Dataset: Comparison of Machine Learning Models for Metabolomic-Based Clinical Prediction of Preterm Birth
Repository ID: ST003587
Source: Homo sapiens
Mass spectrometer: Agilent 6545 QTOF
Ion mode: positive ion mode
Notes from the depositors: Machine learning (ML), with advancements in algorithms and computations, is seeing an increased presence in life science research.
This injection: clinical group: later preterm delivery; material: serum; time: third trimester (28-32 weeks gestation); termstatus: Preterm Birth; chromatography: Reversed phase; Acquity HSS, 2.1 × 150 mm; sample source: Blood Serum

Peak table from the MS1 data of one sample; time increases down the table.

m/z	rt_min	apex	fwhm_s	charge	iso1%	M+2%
335.157	3.73	1.4e3	3	-	-	-
102.032	3.73	9.1e2	3	-	-	-
297.130	3.73	7.8e2	5	-	-	-
240.120	3.74	2.0e3	3	-	-	-
200.089	3.74	1.2e3	3	-	-	-
273.130	3.74	1.3e3	4	-	-	-
249.070	3.74	1.0e3	6	-	-	-
653.361	3.75	3.4e3	3	-	-	-
169.086	3.75	1.5e3	4	-	-	-
101.950	3.75	1.2e3	52	-	-	-
252.133	3.76	8.3e2	4	-	-	-
133.538	3.76	7.2e2	8	-	-	-
352.221	3.76	1.2e3	3	1	29	-
184.059	3.76	7.6e2	3	-	-	-
159.112	3.77	1.9e3	3	-	-	-
151.082	3.77	8.3e2	5	-	-	-
319.135	3.77	4.1e3	3	1	12	-
330.177	3.77	4.1e3	3	1	16	-
129.102	3.77	2.4e3	4	-	-	-
330.143	3.77	1.3e3	4	-	-	-
301.134	3.77	1.1e3	8	-	-	-
264.122	3.77	7.6e2	3	-	-	-
211.143	3.78	7.4e2	4	-	-	-
180.099	3.78	5.0e3	4	-	-	-
239.138	3.78	1.6e3	4	-	-	-
359.166	3.78	1.2e3	4	-	-	-
195.099	3.79	3.2e3	7	-	-	-
190.083	3.79	2.2e3	3	-	-	-
343.030	3.79	1.9e3	4	-	-	-
155.106	3.79	9.6e2	3	-	-	-
446.225	3.79	9.0e2	17	-	-	-
318.177	3.79	7.6e2	4	-	-	-
617.313	3.79	1.3e3	11	1	34	-
171.112	3.80	4.7e3	3	-	-	-
125.107	3.80	1.9e3	3	-	-	-
226.111	3.80	1.6e3	20	-	-	-
144.101	3.81	3.1e3	4	-	-	-
193.083	3.81	2.9e3	7	-	-	-
432.209	3.81	1.3e3	3	-	-	-
388.183	3.81	1.1e3	6	-	-	-
293.098	3.81	8.3e2	6	-	-	-
410.227	3.81	8.0e2	3	-	-	-
501.266	3.81	1.4e3	16	-	-	-
408.247	3.81	7.3e2	13	-	-	-
178.083	3.82	3.1e3	3	-	-	-
453.244	3.82	2.6e3	3	2	48	-
174.054	3.82	1.1e3	4	-	-	-
271.114	3.82	3.5e3	5	-	-	-
283.114	3.82	1.1e3	22	-	-	-
344.157	3.82	8.4e2	4	-	-	-
123.091	3.82	8.1e2	49	-	-	-
156.102	3.82	8.1e2	8	-	-	-
102.091	3.83	3.8e3	4	-	-	-
151.076	3.83	7.5e2	4	-	-	-
295.128	3.83	1.5e3	3	-	-	-
160.169	3.83	9.3e2	4	-	-	-
520.261	3.83	7.6e2	6	-	-	-
248.128	3.83	7.3e2	3	-	-	-
505.300	3.84	3.3e3	11	1	25	-
546.295	3.84	2.1e3	14	1	19	-
197.128	3.84	1.0e3	3	-	-	-
139.075	3.84	9.8e2	5	-	-	-
294.133	3.84	7.8e2	5	-	-	-
113.025	3.84	7.1e2	5	-	-	-
246.169	3.84	4.8e3	4	-	-	-
483.256	3.85	5.0e3	14	1	22	-
243.083	3.85	3.1e3	6	1	11	-
146.059	3.85	1.4e3	4	-	-	-
198.055	3.85	1.2e3	4	-	-	-
291.130	3.85	1.1e3	4	-	-	-
361.172	3.85	9.5e2	3	-	-	-
97.065	3.85	8.4e2	7	-	-	-
490.251	3.85	9.1e2	4	-	-	-
118.065	3.85	8.2e2	3	-	-	-
543.277	3.86	1.9e3	20	-	-	-
556.308	3.86	1.8e3	10	-	-	-
215.088	3.87	3.2e3	3	-	-	-
285.129	3.87	1.9e3	6	1	18	26
307.128	3.87	5.1e3	7	1	17	-
185.115	3.87	4.1e3	3	1	9	-
168.018	3.87	8.1e2	3	-	-	-
195.099	3.88	4.8e3	4	-	-	-
524.282	3.88	1.4e3	3	1	29	-
171.065	3.88	1.1e3	5	-	-	-
202.180	3.88	7.8e2	4	-	-	-
115.075	3.88	7.3e2	5	-	-	-
281.133	3.88	7.2e2	11	-	-	-
193.046	3.89	2.5e3	5	1	12	-
433.206	3.89	9.3e2	4	-	-	-
253.154	3.89	4.9e3	3	1	11	-
196.094	3.89	2.4e3	4	-	-	-
256.024	3.89	1.9e3	4	-	-	-
250.083	3.89	1.1e3	5	-	-	-
191.044	3.89	7.8e2	3	-	-	-
138.091	3.90	1.2e3	4	-	-	-
257.135	3.90	9.6e2	10	-	-	-
194.080	3.90	7.4e2	11	-	-	-
308.110	3.90	9.0e2	3	-	-	-
258.206	3.90	8.1e2	3	-	-	-
233.126	3.91	4.9e3	4	-	-	-
